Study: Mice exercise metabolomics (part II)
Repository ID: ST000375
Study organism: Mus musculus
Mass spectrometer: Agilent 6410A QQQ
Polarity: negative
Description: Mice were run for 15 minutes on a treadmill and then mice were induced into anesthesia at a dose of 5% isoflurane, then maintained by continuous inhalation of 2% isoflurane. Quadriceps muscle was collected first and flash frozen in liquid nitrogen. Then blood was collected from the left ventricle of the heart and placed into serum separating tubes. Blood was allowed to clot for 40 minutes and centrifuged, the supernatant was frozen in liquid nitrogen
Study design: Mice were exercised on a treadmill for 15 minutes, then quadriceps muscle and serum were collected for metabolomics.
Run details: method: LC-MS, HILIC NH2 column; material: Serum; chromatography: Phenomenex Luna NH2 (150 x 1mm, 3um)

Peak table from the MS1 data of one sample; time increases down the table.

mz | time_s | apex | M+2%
470.255 | 780 | 9.6e2 | -
341.032 | 780 | 8.8e2 | -
326.029 | 780 | 7.9e2 | -
501.264 | 782 | 7.2e2 | -
463.269 | 783 | 7.3e2 | -
488.282 | 783 | 7.0e2 | -
234.926 | 784 | 1.5e3 | -
345.093 | 784 | 1.3e3 | -
258.925 | 784 | 1.1e3 | -
177.043 | 784 | 1.1e3 | -
263.054 | 784 | 8.6e2 | -
230.991 | 784 | 7.1e2 | -
194.936 | 785 | 1.1e3 | -
276.057 | 787 | 8.0e2 | -
192.071 | 788 | 8.0e2 | -
196.907 | 788 | 7.6e2 | -
513.302 | 789 | 7.6e2 | -
292.896 | 789 | 7.5e2 | -
211.064 | 789 | 7.1e2 | -
227.204 | 789 | 7.0e2 | -
345.089 | 791 | 1.3e3 | -
211.934 | 791 | 7.8e2 | -
331.103 | 791 | 7.4e2 | -
292.892 | 791 | 7.2e2 | -
331.111 | 792 | 8.0e2 | -
196.902 | 792 | 7.9e2 | -
326.032 | 792 | 7.2e2 | -
194.908 | 793 | 1.7e3 | -
209.069 | 793 | 9.7e2 | -
515.279 | 793 | 8.2e2 | -
461.284 | 793 | 8.0e2 | -
250.983 | 794 | 1.6e3 | -
209.936 | 794 | 1.4e3 | -
134.895 | 796 | 1.4e3 | -
489.287 | 797 | 1.0e3 | -
261.127 | 797 | 7.0e2 | -
173.960 | 798 | 1.4e3 | -
326.029 | 798 | 7.6e2 | -
194.912 | 800 | 1.8e3 | -
134.976 | 800 | 7.3e2 | -
347.090 | 800 | 7.1e2 | -
341.036 | 801 | 7.7e2 | -
155.949 | 801 | 7.5e2 | -
168.839 | 802 | 1.5e3 | -
503.275 | 802 | 1.0e3 | -
230.992 | 802 | 7.5e2 | -
195.036 | 803 | 1.0e3 | -
336.903 | 803 | 7.7e2 | -
230.987 | 803 | 7.6e2 | -
487.292 | 804 | 1.5e3 | -
134.867 | 806 | 1.4e3 | -
326.026 | 806 | 9.4e2 | -
161.844 | 807 | 1.6e3 | -
174.061 | 807 | 9.4e2 | -
159.847 | 808 | 1.7e3 | -
230.919 | 808 | 7.3e2 | -
199.808 | 809 | 1.5e3 | -
214.918 | 809 | 1.1e3 | -
155.951 | 810 | 7.8e2 | -
268.906 | 811 | 9.6e2 | -
219.849 | 812 | 1.5e3 | -
637.354 | 812 | 7.4e2 | -
138.942 | 813 | 7.6e2 | -
407.281 | 813 | 7.5e2 | -
515.286 | 813 | 7.5e2 | -
198.960 | 814 | 7.4e2 | -
366.891 | 814 | 7.2e2 | -
164.838 | 815 | 8.1e2 | -
274.054 | 816 | 1.4e3 | -
134.895 | 816 | 1.1e3 | -
333.802 | 816 | 7.2e2 | -
252.982 | 817 | 8.6e2 | -
259.820 | 817 | 7.9e2 | -
177.042 | 817 | 7.3e2 | -
219.845 | 818 | 1.2e3 | -
227.201 | 818 | 9.8e2 | -
171.139 | 820 | 1.0e3 | -
345.093 | 820 | 8.6e2 | -
268.906 | 821 | 1.0e3 | -
132.870 | 824 | 1.4e3 | -
227.204 | 824 | 8.9e2 | -
289.913 | 824 | 8.8e2 | -
130.996 | 824 | 7.6e2 | -
416.271 | 825 | 7.2e2 | -
212.929 | 826 | 1.0e3 | -
312.906 | 826 | 8.2e2 | -
336.902 | 827 | 9.7e2 | -
134.977 | 827 | 7.3e2 | -
501.268 | 828 | 8.8e2 | -
417.073 | 829 | 1.0e3 | -
290.910 | 829 | 1.0e3 | -
327.020 | 830 | 1.2e3 | -
195.031 | 831 | 7.2e2 | -
156.952 | 833 | 7.4e2 | -
287.914 | 834 | 1.6e3 | -
122.970 | 834 | 1.3e3 | -
198.956 | 834 | 9.2e2 | -
199.172 | 834 | 7.5e2 | -
163.841 | 834 | 7.2e2 | -
287.911 | 835 | 1.3e3 | -
